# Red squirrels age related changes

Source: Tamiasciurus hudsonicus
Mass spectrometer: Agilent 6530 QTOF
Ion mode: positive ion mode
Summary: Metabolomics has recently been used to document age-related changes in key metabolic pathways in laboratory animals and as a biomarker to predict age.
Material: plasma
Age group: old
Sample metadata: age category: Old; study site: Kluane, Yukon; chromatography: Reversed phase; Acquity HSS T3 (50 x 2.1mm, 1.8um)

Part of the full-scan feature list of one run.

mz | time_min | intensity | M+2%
191.061 | 10.53 | 4.3e3 | -
207.157 | 10.54 | 6.2e3 | -
229.142 | 10.55 | 2.1e4 | -
285.135 | 10.57 | 1.1e4 | -
245.137 | 10.57 | 4.9e3 | -
532.748 | 10.58 | 5.4e3 | -
245.140 | 10.58 | 4.0e3 | -
262.070 | 10.59 | 4.4e3 | -
227.126 | 10.66 | 2.0e4 | -
169.122 | 10.66 | 7.4e3 | -
276.164 | 10.66 | 6.1e3 | -
299.132 | 10.71 | 4.3e3 | -
497.142 | 10.72 | 5.0e3 | 14
271.153 | 10.76 | 3.9e3 | -
281.185 | 10.77 | 4.5e3 | -
337.212 | 10.78 | 5.6e3 | -
547.333 | 10.80 | 4.4e3 | -
569.314 | 10.81 | 1.1e4 | 7
564.360 | 10.81 | 5.4e3 | -
296.153 | 10.81 | 4.5e3 | -
233.080 | 10.81 | 6.5e3 | -
269.137 | 10.82 | 5.0e3 | -
475.326 | 10.82 | 4.4e3 | -
285.097 | 10.83 | 1.4e4 | -
301.163 | 10.83 | 4.6e3 | -
179.105 | 10.84 | 4.5e3 | -
171.149 | 10.85 | 4.6e3 | -
247.095 | 10.88 | 6.8e3 | -
337.128 | 10.88 | 6.6e3 | -
315.145 | 10.88 | 6.4e3 | -
134.547 | 10.96 | 1.5e4 | -
206.139 | 10.96 | 1.5e4 | -
208.087 | 10.96 | 8.2e3 | -
268.087 | 10.96 | 7.8e3 | -
245.098 | 10.96 | 5.2e3 | -
421.182 | 10.96 | 2.6e4 | 7
415.165 | 10.96 | 2.1e4 | 6
227.061 | 10.96 | 1.3e4 | -
233.077 | 10.96 | 1.3e4 | -
97.102 | 10.96 | 1.1e4 | -
625.250 | 10.96 | 9.6e3 | 17
401.178 | 10.96 | 9.1e3 | -
203.128 | 10.96 | 8.9e3 | -
431.137 | 10.96 | 8.5e3 | -
153.091 | 10.96 | 7.3e3 | -
430.131 | 10.96 | 6.5e3 | -
143.107 | 10.96 | 3.9e3 | -
284.058 | 10.97 | 1.2e4 | -
283.053 | 10.97 | 6.3e3 | -
135.079 | 10.97 | 5.4e3 | -
125.542 | 10.97 | 5.3e3 | -
180.034 | 10.97 | 4.0e3 | -
244.154 | 11.11 | 6.8e3 | -
436.212 | 11.11 | 5.1e3 | -
255.122 | 11.12 | 8.0e3 | -
197.117 | 11.13 | 4.7e3 | 14
218.140 | 11.14 | 4.1e3 | -
251.126 | 11.15 | 1.0e4 | -
201.112 | 11.15 | 9.3e3 | -
223.095 | 11.16 | 2.4e4 | -
253.137 | 11.19 | 8.7e3 | -
252.631 | 11.20 | 1.8e4 | -
288.192 | 11.20 | 7.3e3 | -
383.171 | 11.24 | 5.5e3 | -
169.121 | 11.25 | 8.2e3 | -
209.096 | 11.25 | 7.2e3 | -
155.107 | 11.28 | 1.3e4 | -
230.097 | 11.29 | 1.4e4 | 9
526.236 | 11.29 | 1.2e4 | 12
275.164 | 11.29 | 7.9e3 | -
229.157 | 11.29 | 4.6e3 | -
195.100 | 11.30 | 1.7e4 | -
217.048 | 11.32 | 1.9e4 | -
163.040 | 11.32 | 9.2e3 | -
613.342 | 11.32 | 6.4e3 | 9
318.167 | 11.32 | 4.8e3 | -
608.385 | 11.32 | 3.9e3 | -
667.299 | 11.36 | 1.4e4 | -
678.290 | 11.36 | 4.8e3 | -
302.197 | 11.36 | 4.1e3 | -
253.140 | 11.39 | 4.3e3 | -
463.281 | 11.47 | 4.0e3 | -
548.316 | 11.49 | 5.1e3 | 18
229.142 | 11.51 | 7.7e3 | -
281.183 | 11.55 | 8.5e3 | -
288.192 | 11.55 | 6.8e3 | -
258.207 | 11.56 | 2.3e4 | -
197.115 | 11.58 | 1.8e4 | -
157.122 | 11.58 | 1.5e4 | -
139.112 | 11.59 | 1.4e4 | -
267.124 | 11.59 | 9.3e3 | -
209.117 | 11.59 | 8.5e3 | -
422.254 | 11.64 | 6.1e3 | 11
374.255 | 11.67 | 1.5e4 | -
267.123 | 11.73 | 1.8e4 | -
227.128 | 11.73 | 5.3e3 | -
211.098 | 11.74 | 8.1e3 | -
171.102 | 11.74 | 3.9e3 | -
142.966 | 11.78 | 4.0e3 | -
340.178 | 11.80 | 4.8e3 | -
329.187 | 11.80 | 4.2e3 | -
191.087 | 11.86 | 8.5e3 | -
213.069 | 11.86 | 4.8e3 | -
190.087 | 11.86 | 6.0e3 | -
213.066 | 11.86 | 4.9e3 | -
212.069 | 11.87 | 4.6e3 | -
548.316 | 11.92 | 2.6e4 | 11
183.100 | 11.93 | 6.8e3 | -
406.260 | 11.94 | 1.4e4 | -
143.107 | 11.94 | 4.0e3 | -
253.112 | 11.96 | 4.5e3 | -
211.132 | 11.97 | 4.0e3 | -
361.141 | 12.04 | 1.7e4 | -
267.128 | 12.04 | 5.4e3 | -
546.300 | 12.05 | 5.2e3 | -
383.129 | 12.05 | 4.5e3 | -
413.125 | 12.07 | 4.0e3 | -
207.100 | 12.10 | 8.6e3 | -
504.254 | 12.10 | 8.1e3 | 12
362.193 | 12.24 | 4.3e3 | -
209.116 | 12.27 | 2.1e4 | -
253.143 | 12.27 | 6.2e3 | -
151.076 | 12.28 | 8.9e3 | -
169.122 | 12.28 | 4.1e3 | -
227.128 | 12.31 | 8.2e3 | -
137.096 | 12.32 | 3.9e3 | -
183.101 | 12.34 | 1.3e4 | -
165.092 | 12.34 | 6.4e3 | -
201.111 | 12.34 | 3.9e3 | -
224.103 | 12.34 | 3.8e3 | -
281.140 | 12.36 | 4.6e3 | -
245.118 | 12.37 | 5.4e3 | -
267.106 | 12.37 | 4.9e3 | -
198.149 | 12.45 | 7.3e3 | -
216.160 | 12.45 | 5.2e3 | -
319.119 | 12.45 | 4.3e3 | -
238.142 | 12.46 | 9.2e3 | -
188.165 | 12.46 | 3.9e3 | -
155.107 | 12.47 | 2.0e4 | -
173.117 | 12.47 | 5.4e3 | -
564.311 | 12.47 | 5.0e3 | 15
126.550 | 12.47 | 3.9e3 | -
520.249 | 12.53 | 8.4e3 | 14
384.208 | 12.63 | 4.1e3 | -
267.129 | 12.64 | 4.5e3 | -
200.163 | 12.73 | 4.0e3 | -
225.112 | 12.77 | 6.8e3 | -
199.131 | 12.80 | 6.9e3 | -
379.212 | 12.82 | 7.6e3 | 11
401.196 | 12.82 | 7.0e3 | -
299.180 | 12.82 | 3.9e3 | -
299.115 | 12.84 | 5.1e3 | -
498.287 | 12.84 | 4.8e3 | -
215.105 | 12.87 | 2.4e4 | -
175.112 | 12.87 | 6.5e3 | -
253.142 | 12.87 | 4.6e3 | -
329.194 | 12.91 | 7.2e3 | -
118.552 | 12.95 | 1.5e4 | -
157.123 | 12.96 | 2.3e4 | -
283.152 | 12.97 | 4.9e3 | -
139.111 | 12.99 | 6.9e3 | -
184.991 | 12.99 | 4.4e3 | -
297.168 | 13.00 | 4.1e3 | -
197.116 | 13.01 | 6.8e3 | -
283.156 | 13.01 | 4.4e3 | -
564.311 | 13.02 | 1.1e4 | 13
184.989 | 13.04 | 4.0e3 | -
311.150 | 13.07 | 4.5e3 | -
211.130 | 13.11 | 1.5e4 | -
253.169 | 13.11 | 4.0e3 | -
207.136 | 13.17 | 6.7e3 | -
292.191 | 13.17 | 1.9e4 | -
199.134 | 13.17 | 5.3e3 | -
314.233 | 13.18 | 2.2e4 | -
409.184 | 13.18 | 1.6e4 | 11
185.117 | 13.18 | 1.5e4 | 4
155.047 | 13.18 | 8.2e3 | -
193.158 | 13.18 | 6.9e3 | -
401.204 | 13.18 | 4.9e3 | -
233.092 | 13.19 | 1.4e4 | -
211.118 | 13.19 | 1.2e4 | -
450.228 | 13.19 | 5.1e3 | -
98.985 | 13.20 | 9.3e3 | -
375.214 | 13.20 | 6.9e3 | -
375.216 | 13.21 | 6.6e3 | 19
251.130 | 13.21 | 3.8e3 | -
331.202 | 13.25 | 1.1e4 | 46
299.181 | 13.26 | 4.4e3 | -
247.132 | 13.27 | 7.1e3 | -
247.130 | 13.27 | 7.8e3 | -
273.654 | 13.28 | 9.2e3 | -
209.121 | 13.32 | 4.2e3 | -
155.107 | 13.32 | 8.0e3 | -
109.102 | 13.32 | 5.9e3 | -
166.087 | 13.32 | 4.6e3 | -
169.122 | 13.33 | 1.3e4 | -
177.090 | 13.33 | 7.6e3 | -
181.123 | 13.35 | 5.6e3 | -
203.105 | 13.35 | 5.5e3 | -
399.166 | 13.39 | 3.8e3 | -
